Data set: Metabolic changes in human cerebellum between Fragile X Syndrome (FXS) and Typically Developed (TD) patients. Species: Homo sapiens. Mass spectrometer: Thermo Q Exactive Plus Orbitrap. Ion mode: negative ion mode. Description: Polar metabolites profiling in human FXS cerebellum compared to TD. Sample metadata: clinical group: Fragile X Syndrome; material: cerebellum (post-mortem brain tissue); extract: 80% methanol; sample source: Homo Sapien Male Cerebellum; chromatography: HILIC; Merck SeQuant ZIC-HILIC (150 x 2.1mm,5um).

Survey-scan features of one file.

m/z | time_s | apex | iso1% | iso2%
199.061 | 121 | 2.4e4 | - | -
436.245 | 121 | 2.2e4 | - | -
93.016 | 121 | 1.9e4 | - | -
251.105 | 121 | 1.9e4 | - | -
241.181 | 121 | 3.6e4 | 17 | -
118.926 | 122 | 8.2e4 | - | -
193.090 | 122 | 4.3e4 | - | -
220.147 | 122 | 3.5e4 | - | -
183.138 | 122 | 2.9e4 | - | -
113.060 | 122 | 2.4e4 | - | -
269.140 | 123 | 8.3e4 | 19 | -
220.178 | 124 | 1.1e5 | - | -
524.300 | 124 | 4.7e4 | - | -
211.133 | 124 | 4.0e4 | - | -
299.027 | 124 | 3.9e4 | - | -
249.149 | 124 | 3.0e4 | - | -
150.001 | 124 | 2.3e4 | - | -
197.154 | 124 | 1.9e4 | - | -
568.269 | 124 | 1.5e5 | 33 | 7
523.288 | 124 | 2.0e4 | - | -
189.077 | 125 | 8.0e4 | - | -
172.062 | 125 | 5.3e4 | - | -
213.089 | 125 | 4.3e4 | - | -
169.122 | 125 | 3.9e4 | - | -
210.078 | 125 | 3.8e4 | - | -
202.073 | 125 | 3.8e4 | - | -
690.906 | 125 | 3.7e4 | 42 | -
184.062 | 125 | 3.6e4 | - | -
201.077 | 125 | 3.6e4 | - | -
172.141 | 125 | 3.1e4 | - | -
161.082 | 125 | 3.1e4 | - | -
216.089 | 125 | 3.0e4 | - | -
236.078 | 125 | 2.7e4 | - | -
191.093 | 125 | 2.5e4 | - | -
119.060 | 125 | 1.9e4 | - | -
140.045 | 125 | 1.9e4 | - | -
619.289 | 126 | 6.1e4 | 31 | -
91.029 | 127 | 1.8e5 | - | -
253.145 | 127 | 1.2e5 | 11 | -
522.284 | 127 | 5.6e4 | - | -
152.923 | 127 | 3.1e4 | - | -
243.196 | 127 | 2.8e4 | - | -
135.030 | 127 | 2.5e4 | - | -
96.968 | 127 | 2.3e4 | - | -
112.039 | 127 | 2.0e4 | - | -
156.066 | 127 | 1.9e4 | - | -
599.321 | 127 | 1.1e5 | 34 | 9
464.315 | 127 | 2.8e4 | 22 | -
480.310 | 128 | 3.7e4 | 26 | -
116.079 | 128 | 2.8e4 | - | -
244.897 | 128 | 2.7e4 | - | -
115.050 | 128 | 2.5e4 | - | -
351.219 | 128 | 2.0e4 | - | -
255.247 | 128 | 1.9e4 | - | -
149.096 | 130 | 1.0e5 | - | -
571.289 | 130 | 5.8e4 | 25 | 7
166.040 | 130 | 4.3e4 | - | -
149.009 | 130 | 2.6e4 | - | -
213.149 | 130 | 2.5e4 | - | -
161.893 | 130 | 2.0e4 | - | -
207.139 | 131 | 2.8e4 | - | -
691.407 | 131 | 2.7e4 | - | -
149.060 | 131 | 2.4e4 | - | -
221.082 | 131 | 2.2e4 | - | -
452.279 | 131 | 2.1e4 | 38 | -
99.044 | 131 | 2.1e4 | - | -
122.024 | 131 | 2.1e4 | - | -
107.925 | 131 | 1.9e4 | - | -
556.326 | 133 | 7.1e4 | 27 | 5
167.037 | 133 | 2.2e4 | - | -
369.228 | 133 | 2.0e4 | 26 | -
139.050 | 134 | 3.0e4 | - | -
102.055 | 134 | 2.9e4 | - | -
127.050 | 134 | 2.6e4 | - | -
150.030 | 134 | 2.5e4 | - | -
183.067 | 134 | 2.0e4 | - | -
138.019 | 136 | 2.1e4 | - | -
107.049 | 137 | 4.0e4 | - | -
271.985 | 137 | 2.8e4 | - | -
130.086 | 137 | 2.4e4 | - | -
200.173 | 137 | 2.3e4 | - | -
374.176 | 137 | 2.1e4 | - | -
131.035 | 139 | 9.3e4 | - | -
225.007 | 139 | 6.0e4 | - | -
748.929 | 139 | 5.7e4 | 72 | -
173.117 | 139 | 3.5e4 | - | -
96.055 | 139 | 3.0e4 | - | -
216.089 | 139 | 3.0e4 | - | -
303.138 | 139 | 2.7e4 | - | -
138.909 | 139 | 2.5e4 | - | -
132.899 | 139 | 2.3e4 | - | -
91.930 | 139 | 2.2e4 | - | -
212.093 | 139 | 2.2e4 | - | -
116.024 | 139 | 2.1e4 | - | -
277.156 | 139 | 5.1e4 | - | -
771.932 | 140 | 1.7e5 | 72 | -
159.102 | 140 | 5.3e4 | - | -
743.919 | 140 | 4.2e4 | 118 | -
720.898 | 140 | 2.7e4 | - | -
199.097 | 140 | 2.4e4 | - | -
91.021 | 141 | 1.7e5 | - | -
75.007 | 141 | 1.5e5 | - | -
243.171 | 141 | 1.4e5 | 12 | -
87.044 | 141 | 1.2e5 | - | -
145.086 | 141 | 3.2e4 | - | -
112.984 | 143 | 1.5e5 | - | -
185.027 | 143 | 1.3e5 | - | -
785.948 | 143 | 5.0e4 | 87 | -
207.012 | 143 | 3.8e4 | - | -
780.938 | 143 | 2.7e4 | - | -
152.071 | 143 | 2.6e4 | - | -
183.138 | 143 | 2.0e4 | - | -
141.055 | 143 | 1.9e4 | - | -
385.052 | 143 | 7.7e4 | 19 | -
228.160 | 143 | 4.7e4 | - | -
836.454 | 144 | 1.9e5 | 95 | -
938.484 | 144 | 9.0e4 | 98 | -
850.469 | 144 | 7.5e4 | 70 | -
952.501 | 144 | 6.5e4 | 81 | -
263.140 | 144 | 6.3e4 | 21 | -
903.966 | 144 | 5.1e4 | - | -
182.045 | 144 | 5.0e4 | - | -
515.271 | 144 | 3.7e4 | 16 | -
261.128 | 144 | 3.2e4 | - | -
164.082 | 144 | 3.1e4 | - | -
184.062 | 144 | 2.6e4 | - | -
130.050 | 144 | 2.3e4 | - | -
439.125 | 144 | 2.0e4 | 32 | -
301.121 | 144 | 2.0e4 | - | -
586.639 | 145 | 6.2e4 | 118 | -
611.318 | 145 | 3.3e4 | 60 | -
621.545 | 145 | 2.8e4 | - | -
471.245 | 145 | 2.6e4 | - | -
348.122 | 145 | 2.4e4 | - | -
255.100 | 145 | 2.2e4 | - | -
146.024 | 146 | 1.9e5 | - | -
722.353 | 146 | 1.9e5 | 96 | -
101.944 | 146 | 1.7e5 | - | -
102.000 | 146 | 1.6e5 | - | -
714.353 | 146 | 1.5e5 | 91 | -
731.697 | 146 | 1.1e5 | 107 | -
170.996 | 146 | 7.6e4 | - | -
880.462 | 146 | 7.4e4 | 96 | -
916.473 | 146 | 7.3e4 | 119 | -
103.557 | 146 | 6.0e4 | - | -
945.510 | 146 | 6.0e4 | 122 | -
845.460 | 146 | 5.2e4 | 59 | -
930.488 | 146 | 5.2e4 | 109 | -
101.942 | 146 | 5.0e4 | - | -
101.998 | 146 | 4.9e4 | - | -
924.488 | 146 | 4.4e4 | 64 | -
97.028 | 146 | 3.1e4 | - | -
103.613 | 146 | 2.9e4 | - | -
247.112 | 146 | 2.9e4 | - | -
309.102 | 146 | 2.9e4 | - | -
427.219 | 146 | 2.7e4 | - | -
383.192 | 146 | 2.5e4 | - | -
940.501 | 147 | 1.5e5 | 85 | -
553.190 | 147 | 4.4e4 | 24 | -
614.538 | 147 | 4.2e4 | - | -
588.285 | 147 | 3.6e4 | 34 | -
574.269 | 147 | 3.5e4 | 28 | -
614.287 | 147 | 3.1e4 | 103 | -
425.110 | 147 | 2.8e4 | - | -
727.037 | 147 | 2.3e4 | 109 | -
621.294 | 147 | 2.2e4 | 115 | -
227.140 | 147 | 2.1e4 | - | -
602.301 | 148 | 2.2e4 | 28 | -
213.963 | 149 | 6.6e4 | - | -
164.895 | 149 | 3.4e4 | - | -
94.029 | 149 | 2.2e4 | - | -
131.035 | 150 | 1.4e5 | - | -
133.040 | 150 | 3.0e4 | - | -
144.110 | 150 | 2.8e4 | - | -
217.854 | 152 | 2.2e4 | - | -
133.065 | 152 | 2.1e4 | - | -
156.066 | 152 | 2.1e4 | - | -
239.105 | 153 | 2.9e4 | - | -
243.100 | 153 | 2.7e4 | - | -
137.923 | 153 | 2.0e4 | - | -
269.024 | 155 | 3.2e4 | - | -
147.067 | 156 | 9.9e4 | - | -
189.077 | 156 | 8.4e4 | - | -
225.089 | 156 | 5.6e4 | - | -
202.073 | 156 | 5.3e4 | - | -
184.062 | 156 | 4.6e4 | - | -
201.077 | 156 | 4.6e4 | - | -
203.093 | 156 | 4.5e4 | - | -
164.046 | 156 | 4.2e4 | - | -
146.035 | 156 | 4.0e4 | - | -
135.055 | 156 | 3.3e4 | - | -
237.090 | 156 | 3.0e4 | - | -
241.084 | 156 | 2.9e4 | - | -
96.968 | 156 | 2.9e4 | - | -
135.067 | 156 | 2.8e4 | - | -
204.088 | 156 | 2.6e4 | - | -
138.030 | 156 | 2.4e4 | - | -
134.006 | 156 | 2.4e4 | - | -
138.019 | 156 | 2.1e4 | - | -
267.100 | 156 | 2.0e4 | - | -
227.105 | 156 | 2.0e4 | - | -
111.044 | 156 | 2.0e4 | - | -
184.097 | 156 | 1.9e4 | - | -
131.035 | 158 | 1.5e5 | - | -
157.051 | 158 | 1.5e5 | - | -
100.984 | 158 | 1.2e5 | - | -
172.062 | 158 | 5.5e4 | - | -
187.062 | 158 | 5.1e4 | - | -
273.077 | 158 | 4.2e4 | - | -
134.922 | 158 | 3.1e4 | - | -
113.060 | 158 | 2.8e4 | - | -
191.093 | 158 | 2.7e4 | - | -
214.898 | 158 | 2.1e4 | - | -
172.141 | 158 | 2.0e4 | - | -
161.893 | 160 | 3.0e4 | - | -
149.060 | 162 | 2.8e4 | - | -
169.086 | 162 | 2.5e4 | - | -
151.039 | 162 | 2.4e4 | - | -
182.854 | 162 | 2.2e4 | - | -
131.070 | 163 | 3.2e4 | - | -
166.914 | 163 | 2.7e4 | - | -
164.954 | 163 | 2.1e4 | - | -
74.989 | 165 | 3.0e4 | - | -
122.966 | 165 | 2.8e4 | - | -
95.979 | 165 | 2.4e4 | - | -
150.055 | 165 | 2.3e4 | - | -
204.913 | 166 | 3.0e4 | - | -
107.049 | 166 | 2.7e4 | - | -
181.991 | 166 | 1.9e4 | - | -
175.062 | 168 | 9.4e4 | - | -
161.046 | 168 | 4.6e4 | - | -
166.061 | 168 | 4.2e4 | - | -
133.040 | 168 | 3.9e4 | - | -
164.046 | 168 | 3.7e4 | - | -
133.059 | 168 | 3.0e4 | - | -
140.045 | 168 | 3.0e4 | - | -
146.054 | 168 | 2.9e4 | - | -
115.050 | 168 | 2.9e4 | - | -
213.143 | 168 | 2.5e4 | - | -
100.003 | 168 | 2.3e4 | - | -
122.024 | 168 | 2.0e4 | - | -
92.024 | 169 | 1.6e5 | - | -
120.056 | 169 | 1.6e5 | - | -
163.062 | 169 | 1.5e5 | - | -
107.043 | 169 | 1.2e5 | - | -
147.067 | 169 | 1.1e5 | - | -
124.050 | 169 | 1.1e5 | - | -
107.024 | 169 | 9.0e4 | - | -
189.077 | 169 | 7.1e4 | - | -
97.039 | 169 | 5.7e4 | - | -
184.062 | 169 | 4.7e4 | - | -
160.051 | 169 | 4.0e4 | - | -
152.046 | 169 | 3.4e4 | - | -
135.067 | 169 | 3.4e4 | - | -
139.050 | 169 | 3.3e4 | - | -
127.050 | 169 | 3.1e4 | - | -
230.104 | 169 | 3.1e4 | - | -
158.046 | 169 | 3.0e4 | - | -
243.100 | 169 | 2.7e4 | - | -
119.060 | 169 | 2.4e4 | - | -
98.035 | 169 | 2.3e4 | - | -
116.034 | 169 | 2.1e4 | - | -
193.072 | 169 | 2.1e4 | - | -
93.000 | 169 | 2.1e4 | - | -
218.104 | 169 | 2.1e4 | - | -
159.067 | 171 | 1.2e5 | - | -
118.040 | 171 | 9.9e4 | - | -
173.117 | 171 | 2.6e4 | - | -
148.051 | 172 | 1.7e5 | - | -
82.028 | 172 | 1.6e5 | - | -
134.035 | 172 | 1.6e5 | - | -
131.035 | 172 | 1.6e5 | - | -
136.051 | 172 | 1.6e5 | - | -
186.078 | 172 | 1.5e5 | - | -
157.051 | 172 | 1.4e5 | - | -
130.040 | 172 | 1.3e5 | - | -
105.045 | 172 | 1.2e5 | - | -
133.051 | 172 | 1.2e5 | - | -
122.035 | 172 | 1.1e5 | - | -
162.066 | 172 | 9.6e4 | - | -
198.078 | 172 | 8.2e4 | - | -
138.066 | 172 | 8.1e4 | - | -
110.035 | 172 | 8.0e4 | - | -
177.077 | 172 | 7.9e4 | - | -
146.071 | 172 | 7.0e4 | - | -
95.024 | 172 | 6.9e4 | - | -
108.019 | 172 | 6.6e4 | - | -
134.071 | 172 | 6.1e4 | - | -
149.046 | 172 | 5.6e4 | - | -
93.008 | 172 | 5.4e4 | - | -
187.062 | 172 | 5.4e4 | - | -
173.046 | 172 | 5.1e4 | - | -
146.035 | 172 | 4.4e4 | - | -
165.077 | 172 | 4.3e4 | - | -
212.094 | 172 | 3.7e4 | - | -
150.030 | 172 | 3.7e4 | - | -
113.034 | 172 | 3.6e4 | - | -
135.030 | 172 | 3.4e4 | - | -
135.055 | 172 | 3.3e4 | - | -
183.067 | 172 | 3.3e4 | - | -
151.061 | 172 | 3.3e4 | - | -
169.086 | 172 | 3.1e4 | - | -
218.969 | 172 | 3.1e4 | - | -
158.071 | 172 | 2.7e4 | - | -
120.019 | 172 | 2.5e4 | - | -
199.073 | 172 | 2.2e4 | - | -
156.056 | 172 | 2.1e4 | - | -
150.066 | 174 | 1.5e5 | - | -
75.007 | 174 | 1.5e5 | - | -
111.055 | 174 | 8.7e4 | - | -
243.899 | 174 | 8.5e4 | - | -
172.062 | 174 | 6.8e4 | - | -
190.073 | 174 | 6.3e4 | - | -
213.089 | 174 | 5.0e4 | - | -
200.093 | 174 | 5.0e4 | - | -
216.089 | 174 | 4.3e4 | - | -
162.078 | 174 | 4.0e4 | - | -
108.055 | 174 | 4.0e4 | - | -
214.073 | 174 | 3.9e4 | - | -
204.124 | 174 | 3.8e4 | - | -
245.895 | 174 | 3.4e4 | - | -
228.089 | 174 | 3.3e4 | - | -
201.077 | 174 | 3.3e4 | - | -
239.105 | 174 | 3.1e4 | - | -
203.093 | 174 | 3.0e4 | - | -
224.094 | 174 | 2.3e4 | - | -
156.066 | 174 | 2.1e4 | - | -
162.030 | 174 | 2.1e4 | - | -
241.084 | 174 | 2.1e4 | - | -
223.073 | 174 | 2.0e4 | - | -
82.953 | 174 | 2.0e4 | - | -
153.991 | 175 | 2.2e4 | - | -
162.913 | 177 | 2.9e4 | - | -
156.920 | 177 | 2.3e4 | - | -
148.039 | 177 | 2.3e4 | - | -
708.350 | 178 | 4.1e4 | - | -
220.064 | 178 | 3.8e4 | - | -
192.049 | 180 | 2.7e4 | - | -
215.140 | 180 | 1.9e4 | - | -
131.035 | 181 | 1.3e5 | - | -
118.040 | 181 | 1.1e5 | - | -
198.078 | 181 | 7.8e4 | - | -
191.057 | 181 | 7.0e4 | - | -
144.056 | 181 | 6.1e4 | - | -
184.062 | 181 | 4.9e4 | - | -
225.089 | 181 | 4.8e4 | - | -
149.046 | 181 | 4.5e4 | - | -
202.073 | 181 | 4.2e4 | - | -
165.077 | 181 | 3.4e4 | - | -
201.077 | 181 | 3.4e4 | - | -
212.094 | 181 | 3.2e4 | - | -
230.104 | 181 | 3.2e4 | - | -
183.138 | 181 | 2.1e4 | - | -
99.044 | 181 | 1.9e4 | - | -
143.034 | 182 | 3.2e4 | - | -
113.023 | 182 | 2.4e4 | - | -
169.086 | 182 | 2.3e4 | - | -
183.102 | 182 | 2.2e4 | - | -
133.065 | 182 | 2.1e4 | - | -
264.107 | 182 | 2.0e4 | - | -
244.897 | 184 | 3.8e4 | - | -
130.050 | 184 | 2.2e4 | - | -
133.059 | 185 | 3.0e4 | - | -
127.050 | 185 | 2.5e4 | - | -
918.986 | 185 | 2.5e4 | - | -
133.040 | 185 | 2.0e4 | - | -
178.050 | 187 | 1.4e5 | - | -
137.060 | 187 | 3.5e4 | - | -
933.002 | 187 | 2.2e4 | - | -
147.027 | 187 | 2.0e4 | - | -
188.092 | 188 | 5.4e4 | - | -
153.991 | 188 | 2.4e4 | - | -
118.932 | 188 | 2.2e4 | - | -
137.939 | 188 | 1.9e4 | - | -
175.062 | 190 | 7.2e4 | - | -
177.077 | 190 | 5.9e4 | - | -
213.089 | 190 | 3.0e4 | - | -
152.046 | 190 | 2.7e4 | - | -
161.082 | 190 | 2.7e4 | - | -
146.035 | 190 | 2.3e4 | - | -
203.093 | 190 | 2.3e4 | - | -
423.182 | 190 | 2.0e4 | - | -
156.066 | 191 | 2.3e4 | - | -
289.980 | 191 | 2.3e4 | - | -
87.044 | 193 | 1.2e5 | - | -
173.117 | 193 | 2.4e4 | - | -
122.024 | 193 | 2.4e4 | - | -
142.050 | 193 | 2.3e4 | - | -
121.040 | 194 | 1.7e5 | - | -
112.984 | 194 | 1.1e5 | - | -
263.104 | 194 | 9.0e4 | - | -
149.060 | 194 | 3.2e4 | - | -
190.073 | 194 | 3.2e4 | - | -
160.051 | 194 | 2.8e4 | - | -
201.077 | 194 | 2.5e4 | - | -
170.081 | 194 | 2.4e4 | - | -
124.050 | 196 | 6.5e4 | - | -
107.024 | 196 | 6.4e4 | - | -
108.019 | 196 | 4.5e4 | - | -
172.062 | 196 | 4.1e4 | - | -
